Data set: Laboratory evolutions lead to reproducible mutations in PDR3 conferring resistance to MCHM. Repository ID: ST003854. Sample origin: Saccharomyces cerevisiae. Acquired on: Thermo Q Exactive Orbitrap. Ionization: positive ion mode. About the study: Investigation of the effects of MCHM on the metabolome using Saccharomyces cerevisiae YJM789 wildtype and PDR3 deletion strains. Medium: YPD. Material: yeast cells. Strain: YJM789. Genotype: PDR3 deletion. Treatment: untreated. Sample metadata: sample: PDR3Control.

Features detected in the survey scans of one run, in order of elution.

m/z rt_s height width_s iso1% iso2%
312.202 5 5.9e4 5 - -
520.313 5 6.9e4 7 - -
311.220 5 6.5e4 6 - -
382.317 5 6.1e4 4 - -
383.204 9 6.4e4 7 - -
708.512 10 9.8e5 3 59 -
680.482 10 3.9e5 3 - -
663.454 10 2.9e5 3 - -
228.196 11 2.0e6 4 - -
421.318 11 2.0e6 3 - -
226.180 11 1.8e6 2 - -
210.170 11 1.7e6 2 - -
296.243 11 1.5e6 2 - -
244.191 11 9.1e5 5 - -
193.143 11 7.1e5 5 - -
310.223 11 3.2e5 6 - -
198.186 11 3.1e5 2 - -
267.180 12 2.0e6 2 - -
137.108 12 1.5e6 5 - -
356.265 12 1.4e6 2 - -
437.194 12 1.3e6 3 - -
326.254 12 7.6e5 3 - -
130.123 12 6.9e5 3 - -
453.168 12 6.5e5 6 21 -
384.296 12 5.6e5 5 - -
298.186 12 3.7e5 4 - -
542.354 12 3.7e5 5 - -
498.328 12 3.2e5 5 - -
368.265 12 2.6e5 5 - -
282.191 12 2.4e5 2 - -
270.191 13 2.2e6 3 - -
328.233 13 2.1e6 3 - -
298.223 13 2.1e6 3 - -
197.129 13 1.8e6 2 - -
167.082 13 1.7e6 2 - -
123.092 13 1.4e6 2 - -
166.087 13 1.4e6 2 - -
253.165 13 1.2e6 2 - -
240.145 13 9.7e5 3 - -
372.260 13 9.1e5 2 - -
